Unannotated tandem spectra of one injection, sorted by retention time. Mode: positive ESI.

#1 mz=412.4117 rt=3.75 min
[395.3883,100] [395.2639,16] [377.3372,4] [360.3644,6] [360.2905,91] [343.2646,10]
[343.1560,7] [337.3351,4] [337.2119,10] [311.2329,5] [301.1406,12] [293.2320,5]
[273.1644,5] [269.2249,5] [223.1491,4] [215.1802,4] [201.1623,6] [185.1332,4]
[175.1451,5] [173.1305,5] [163.0750,26] [161.1310,5] [151.1462,6] [149.1338,4]
[147.1164,5] [131.0874,4] [123.1185,5] [59.0522,4]

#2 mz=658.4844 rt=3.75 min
[658.4760,27] [412.4158,18] [412.3829,3] [412.3268,3] [412.2951,20] [395.3879,100]
[395.2646,17] [377.3323,3] [360.3658,4] [360.2897,33] [343.2639,4] [343.1516,4]
[337.2255,4] [311.2385,3] [177.0907,10]

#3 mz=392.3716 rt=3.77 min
[280.1628,8] [279.1598,4] [168.0372,8] [167.0336,16] [150.0267,51] [149.0233,100]
[71.0876,4]

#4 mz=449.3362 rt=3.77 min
[449.3345,55] [392.2884,27] [280.1610,5] [167.0337,6] [150.0265,24] [149.0235,48]
[59.0632,100]

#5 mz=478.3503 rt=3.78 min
[449.3376,27] [392.2912,4] [88.1133,100]

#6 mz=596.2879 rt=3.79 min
[596.2852,4] [579.2618,17] [478.3893,100] [449.3379,36] [392.2943,7]

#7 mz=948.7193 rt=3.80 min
[948.7157,100] [931.6759,4] [798.5874,12] [798.4149,14] [596.5118,3] [579.2645,9]
[478.3896,18] [449.3382,5] [391.2843,95] [279.1585,7] [167.0326,5] [149.0225,10]

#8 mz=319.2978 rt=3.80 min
[119.0824,100] [59.0680,23]

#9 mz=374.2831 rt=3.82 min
[357.2953,6] [339.3253,8] [336.3240,100] [336.2657,8] [336.2309,3] [336.2143,7]
[336.1922,4] [336.1415,6] [336.1255,11] [331.2073,40] [325.3066,7] [324.3255,29]
[324.2044,11] [319.2949,52] [314.1459,12] [301.2907,19] [289.3011,4] [240.2347,4]
[206.0892,4] [184.1701,4] [151.0974,5] [150.0243,5] [135.1254,3]

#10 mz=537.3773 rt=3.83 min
[537.3719,41] [464.4396,8] [464.3714,100] [464.2737,4] [464.2359,4] [447.3217,5]
[403.3085,28] [385.2971,33] [374.3134,4] [374.2938,4] [374.2176,10] [374.1674,6]
[361.0191,5] [357.3430,7] [357.3118,5] [339.3324,12] [336.3269,59] [336.2770,5]
[336.2025,4] [336.1291,13] [331.2094,13] [327.2915,5] [325.3106,13] [324.3259,23]
[319.2980,22] [301.2868,7] [147.0679,10] [129.0533,13]

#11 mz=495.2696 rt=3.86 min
[492.4625,6] [492.3994,17] [492.3852,7] [492.3615,6] [492.3278,4] [477.3949,10]
[477.3617,10] [477.2312,6] [477.2038,5] [475.3011,22] [435.1902,7] [435.1663,11]
[419.2764,7] [419.2372,10] [417.1545,9] [413.2606,50] [391.2851,50] [363.1738,13]
[307.1047,9] [279.1589,5] [251.0486,6] [229.0050,10] [209.0829,8] [167.0378,3]
[167.0286,4] [149.0226,100] [59.0636,4]

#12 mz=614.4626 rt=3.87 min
[614.4592,100] [495.3986,7] [495.3669,9] [495.3257,7] [495.2887,7] [495.2518,10]
[492.3993,27] [492.3189,7] [477.3864,7] [477.3348,4] [477.2636,6] [477.2130,7]
[475.3014,18] [435.1733,14] [419.2396,4] [417.1613,9] [415.2370,8] [413.2651,70]
[391.2863,68] [363.1806,10] [307.1066,6] [301.1384,6] [279.1607,15] [229.0014,11]
[177.0904,52] [167.0365,5] [149.0221,39] [133.0622,6]

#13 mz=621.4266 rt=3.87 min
[621.4233,100] [614.4618,65] [614.4083,6] [614.3123,3] [495.4114,5] [495.2914,3]
[495.2549,3] [492.3973,9] [477.3814,2] [477.3548,3] [475.2996,4] [467.3743,4]
[467.3527,2] [435.1730,5] [415.2478,2] [413.2652,20] [391.2849,17] [363.1712,5]
[336.1240,4] [335.1231,2] [279.1576,5] [177.0903,27] [149.0236,4] [59.0630,21]

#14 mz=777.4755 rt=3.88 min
[777.4764,53] [686.3627,3] [648.3275,33] [630.3224,4] [621.4227,100] [621.3555,4]
[614.4608,40] [592.2845,3] [592.2556,4] [524.2732,17] [495.3774,4] [492.4051,3]
[413.2619,10] [391.2836,7] [219.1735,51] [217.1600,5] [179.1048,14] [177.0896,5]
[163.1103,6]

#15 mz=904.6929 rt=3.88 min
[904.6900,100] [887.6600,7] [777.5668,6] [777.4767,79] [686.3853,4] [648.3279,59]
[630.3076,7] [621.4210,96] [621.3260,4] [614.4634,35] [592.2600,12] [536.1833,3]
[524.2779,27] [492.3990,3] [477.3594,5] [475.3002,4] [470.2264,3] [468.1988,3]
[435.1824,3] [413.2674,8] [391.2793,4] [346.1717,3] [219.1730,70] [217.1576,9]
[179.1057,14] [177.1075,4] [163.1117,5] [133.0861,4]

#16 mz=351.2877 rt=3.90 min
[351.2842,68] [337.3492,6] [337.3198,20] [337.2896,22] [337.2730,11] [337.2101,100]
[337.1507,13] [337.1114,15] [334.3203,4] [334.2171,4] [333.2708,4] [329.1933,29]
[329.1522,5] [320.2842,5] [320.2651,7] [312.3311,28] [288.2318,3] [279.1028,7]
[279.0857,8] [270.2306,5] [264.2053,6] [252.9982,5] [252.9727,11] [219.0569,8]
[164.1510,5] [148.1236,5] [128.9542,7]

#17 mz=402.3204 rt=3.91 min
[402.3210,100] [385.3472,8] [385.3277,11] [385.3025,31] [367.2895,6] [351.3494,17]
[351.3275,9] [351.2862,65] [351.2415,17] [351.2030,9] [351.1001,9] [337.3323,5]
[337.3084,6] [337.2430,9] [337.2138,51] [337.1308,4] [329.1891,5] [329.1451,4]
[320.2756,13] [319.3156,6] [319.1920,4] [312.3288,20] [288.2444,5] [283.2611,4]
[279.0954,7] [250.9749,4] [127.0893,4] [88.1127,3]

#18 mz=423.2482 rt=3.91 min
[423.2496,4] [405.3705,5] [402.3908,19] [402.3606,3] [402.3237,100] [402.2806,4]
[402.2335,3] [402.1852,5] [385.3469,6] [385.3307,9] [385.3028,14] [385.2768,5]
[367.3214,5] [351.3380,9] [351.2845,26] [351.1545,4] [340.3613,4] [337.2120,18]
[337.1496,4] [329.1984,10] [320.2570,4] [312.3166,5] [293.0272,4] [283.2609,3]

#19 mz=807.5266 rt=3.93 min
[807.5255,21] [691.4208,27] [563.3752,5] [413.2661,100] [302.1435,3] [301.1414,35]
[219.1742,4]

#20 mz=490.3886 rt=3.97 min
[490.3900,57] [473.3804,5] [455.3381,18] [416.3669,42] [416.2751,83] [416.2211,24]
[409.3375,7] [399.3405,100] [399.2923,7] [399.2640,20] [399.2466,25] [399.1996,7]
[398.3767,12] [398.0286,6] [381.3592,13] [381.3343,26] [367.3232,9] [353.1343,7]
[349.3192,5] [327.2769,6] [313.2629,7] [312.3260,85] [299.1584,5] [283.1889,5]
[199.0647,5] [175.0149,7] [149.0206,5] [100.1127,8]

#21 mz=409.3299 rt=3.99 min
[409.3269,85] [392.2865,25] [324.3271,53] [324.2286,9] [324.2060,5] [307.2073,3]
[280.1620,4] [279.1567,8] [168.0361,6] [167.0327,11] [150.0258,31] [149.0223,100]

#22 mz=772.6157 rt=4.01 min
[772.6092,100] [755.5861,9] [695.4709,62] [695.3684,5] [695.3436,4] [678.4438,33]
[622.3790,5] [580.5393,25] [546.3936,10] [460.2731,3] [430.3878,40] [297.2822,4]
[242.1123,7] [219.1730,89] [184.0715,6] [133.0865,4]

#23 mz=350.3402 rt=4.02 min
[350.3450,100] [333.3147,11] [154.1259,4] [151.0995,4] [115.0733,5] [112.0770,5]
[69.0724,12] [57.0806,3]

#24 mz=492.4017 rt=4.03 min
[492.4004,10] [475.2959,4] [413.2650,100] [303.2888,6] [301.1384,5] [102.1284,25]

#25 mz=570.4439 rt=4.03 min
[570.4359,23] [492.4050,22] [475.3095,5] [475.2914,5] [419.2303,4] [413.2654,100]
[363.1738,6] [307.1106,4] [303.2903,4] [177.0912,18]

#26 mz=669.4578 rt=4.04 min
[596.3714,6] [570.4372,50] [570.3777,6] [517.4105,3] [492.4065,19] [492.3340,5]
[440.3472,5] [419.2346,5] [413.2658,100] [363.1764,5] [303.2941,6] [301.1440,6]
[279.0929,4] [219.1746,54] [177.0913,27] [59.0624,6]

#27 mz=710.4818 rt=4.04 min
[710.4904,37] [669.5267,10] [669.4756,73] [669.3547,8] [669.3176,4] [652.4837,4]
[596.3858,6] [596.3637,11] [570.4332,40] [570.3851,4] [570.2563,3] [492.4275,5]
[492.3980,19] [492.3546,4] [492.3352,4] [475.2941,6] [440.3534,7] [413.2632,90]
[391.2841,3] [363.1752,7] [350.3409,4] [303.2960,3] [279.0953,7] [219.1739,100]
[177.0927,6] [59.0621,11]

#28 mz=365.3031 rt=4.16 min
[365.3026,100] [357.3278,5] [357.3077,19] [357.2834,26] [357.2634,20] [357.2182,35]
[357.1823,29] [357.1506,16] [357.0718,3] [348.3393,4] [347.2850,5] [340.3459,36]
[320.2931,16] [316.1944,8] [311.1823,4] [259.2422,9] [259.1547,4] [227.1884,4]
[203.1470,3] [201.1513,4] [194.0313,5] [176.0245,10] [161.0799,3] [152.1067,5]
[151.0946,6] [149.0197,11] [135.1118,5] [59.0655,9]

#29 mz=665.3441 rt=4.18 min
[665.3468,12] [388.3365,6] [371.3118,100] [259.1877,23] [241.1804,12] [237.1634,6]
[147.0632,8] [133.0631,5] [119.0853,6]

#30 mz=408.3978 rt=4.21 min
[391.2831,50] [301.1404,69] [279.1584,10] [195.1226,3] [167.0324,20] [149.0231,100]

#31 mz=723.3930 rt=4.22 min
[723.3993,100] [663.5535,2] [408.3788,3] [391.2835,57] [301.1416,9] [279.1582,8]
[219.1736,3] [195.1213,3] [167.0323,8] [149.0226,40] [59.0627,14]

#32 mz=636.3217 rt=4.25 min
[636.3214,10] [619.2934,100] [589.2845,10] [430.3893,43] [297.2787,5]

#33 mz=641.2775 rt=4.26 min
[641.2758,12] [636.4476,14] [636.3210,8] [619.2925,100] [589.2833,11] [563.2308,3]
[430.3873,5]

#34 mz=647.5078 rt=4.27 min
[647.5070,100] [641.5321,5] [641.4755,5] [641.2783,20] [636.4534,5] [636.3156,5]
[619.2958,49] [589.2846,6] [430.3866,2] [184.0731,58]

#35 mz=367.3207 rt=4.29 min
[367.3198,21] [350.3401,100] [350.1934,3] [326.3405,76] [309.2324,4] [284.2951,4]
[89.1161,15] [88.1124,47]

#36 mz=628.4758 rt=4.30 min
[628.4802,67] [611.4413,18] [611.4146,13] [485.3484,5] [453.3495,4] [415.2482,4]
[371.0940,3] [367.3581,22] [367.3180,47] [367.2523,34] [367.2077,8] [350.3408,100]
[350.2250,3] [326.3400,81] [322.3080,10] [309.2256,3] [301.1393,3] [284.2975,5]
[177.0906,18] [135.0802,6] [119.0848,8]

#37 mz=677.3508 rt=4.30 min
[677.3564,14] [628.4851,100] [628.4222,7] [628.2900,6] [611.4545,11] [611.4253,29]
[579.5010,4] [485.3530,4] [481.3848,8] [453.3446,5] [415.2408,3] [367.3650,11]
[367.3172,36] [367.2796,7] [367.2577,7] [367.2404,9] [367.2125,4] [355.2119,5]
[350.3406,68] [326.3404,43] [322.3121,8] [284.2919,3] [177.0902,20] [59.0617,5]

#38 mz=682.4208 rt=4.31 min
[677.4990,100] [677.3439,34] [677.3049,9] [665.3817,7] [665.3347,27] [628.5065,18]
[628.4777,54] [628.3993,11] [628.3260,4] [611.4304,32] [579.5367,5] [545.2485,4]
[531.2659,8] [441.1883,7] [415.2404,7] [411.1915,5] [397.1910,4] [367.3743,5]
[367.3185,14] [367.2995,5] [367.2550,11] [350.3401,33] [326.3386,25] [307.1176,6]
[237.1638,13] [177.0945,5] [133.0655,15] [119.0857,23]

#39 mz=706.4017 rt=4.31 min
[682.5613,9] [682.4783,41] [682.4431,32] [682.3806,8] [682.3551,7] [677.5022,100]
[677.3409,14] [677.3130,7] [665.3496,58] [641.2633,10] [628.4991,26] [628.4636,17]
[628.4043,6] [628.3004,5] [611.4266,16] [579.5548,5] [531.2706,20] [429.1917,5]
[428.2784,5] [411.1758,11] [367.3174,8] [367.2607,6] [350.3524,11] [350.3315,11]
[326.3378,13] [307.1212,8] [279.1270,7] [237.1675,10]

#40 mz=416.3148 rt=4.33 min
[416.3114,72] [399.3670,6] [399.3434,27] [399.3157,7] [385.3297,4] [381.3354,11]
[381.2946,9] [349.3341,6] [349.3040,8] [343.2269,53] [325.3078,5] [287.1636,34]
[249.1891,14] [249.1767,3] [247.2001,13] [193.1195,28] [191.1399,36] [175.1090,4]
[175.0119,6] [163.1112,5] [147.1153,6] [135.0793,100] [133.0624,4] [120.0890,10]
[119.0847,9] [88.1155,7] [59.0646,4] [57.0749,4]

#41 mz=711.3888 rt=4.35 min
[711.3862,100] [594.4327,99] [594.3492,5] [577.3870,77] [457.2934,4] [443.3193,8]
[416.3112,5] [343.2258,4] [59.0625,9]

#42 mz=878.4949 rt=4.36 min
[878.4908,100] [711.5497,4] [711.3892,50] [693.4827,84] [594.4538,13] [594.4088,6]
[577.3882,14]

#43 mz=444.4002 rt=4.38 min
[444.4021,81] [427.3743,15] [419.3674,12] [419.3187,29] [419.2341,9] [312.3263,100]
[311.2939,12] [252.2416,7] [251.2331,4] [239.2356,6] [174.1463,9] [149.0227,13]
[59.0630,6]

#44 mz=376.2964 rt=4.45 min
[376.3000,100] [359.3261,20] [359.3066,17] [341.3188,11] [341.2953,11] [292.9964,2]
[285.2711,5] [267.2671,7] [137.1450,2] [137.1293,3] [126.0975,4] [123.0775,4]
[88.1170,2] [71.0903,1] [69.0769,2] [57.0713,6] [55.0566,2]

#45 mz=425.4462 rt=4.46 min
[394.3031,6] [376.3562,9] [376.3007,64] [376.2371,5] [359.3257,5] [341.3047,11]
[341.1988,6] [267.2715,4] [88.1130,100] [88.0758,3]

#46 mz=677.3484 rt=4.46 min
[677.3392,62] [660.4122,4] [425.4488,8] [425.3900,6] [425.3563,9] [425.3009,5]
[425.2624,6] [425.2260,5] [393.3349,3] [376.3337,3] [376.3041,12] [376.2854,7]
[341.3035,5] [340.3477,47] [339.3461,100] [338.3429,55] [323.3184,4] [322.3169,11]
[321.3106,4] [304.3068,5] [240.1559,3] [59.0630,7]

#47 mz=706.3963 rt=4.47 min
[706.4022,23] [677.6808,67] [677.4970,43] [677.4365,5] [677.3405,82] [660.3859,3]
[579.5400,4] [425.4506,6] [425.3639,4] [425.2779,7] [376.3343,5] [376.3022,5]
[341.2972,6] [340.3506,57] [339.3452,100] [338.3419,52] [323.3206,4] [322.3191,12]
[321.3130,5] [304.3051,5] [88.1113,4]

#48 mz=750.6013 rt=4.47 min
[750.5982,18] [706.3981,10] [677.6747,7] [677.5033,10] [677.3378,15] [413.2654,100]
[340.3439,7] [339.3452,14] [338.3415,9]

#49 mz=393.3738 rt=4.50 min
[393.3730,20] [385.3325,4] [385.2758,42] [360.3216,81] [338.3408,100] [321.3149,13]
[303.3000,5] [280.1626,5] [169.0414,5] [168.0380,7] [167.0335,5] [163.0751,4]
[151.0279,28] [150.0268,42] [149.0243,45] [109.1007,11] [71.0866,3]

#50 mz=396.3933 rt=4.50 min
[396.3991,9] [393.3750,30] [393.2957,32] [393.2292,4] [385.2712,32] [385.2292,3]
[384.0610,3] [360.3224,61] [338.3442,71] [321.3127,8] [169.0408,5] [168.0347,5]
[167.0335,6] [151.0291,28] [150.0274,42] [149.0245,44] [101.0602,3] [59.0635,100]

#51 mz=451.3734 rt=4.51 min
[451.3752,100] [433.4086,1] [427.3747,1] [427.2532,12] [411.3845,13] [411.2787,1]
[396.3938,2] [396.3685,1] [393.3712,4] [393.2962,3] [385.2693,2] [379.3327,1]
[360.3240,4] [338.3455,4] [321.3093,1] [303.2982,1] [297.0608,1] [281.0694,1]
[267.2656,1] [265.0767,1] [247.0131,1] [232.9996,1] [228.9995,1] [214.9814,1]
[213.0063,1] [149.0243,1] [60.0655,1] [59.0626,2]

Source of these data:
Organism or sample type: Mus musculus
Material: retinal tissue
Genotype: Abca1/Abcg1 double knockout, rod specific
Time: 1 year old
Dataset: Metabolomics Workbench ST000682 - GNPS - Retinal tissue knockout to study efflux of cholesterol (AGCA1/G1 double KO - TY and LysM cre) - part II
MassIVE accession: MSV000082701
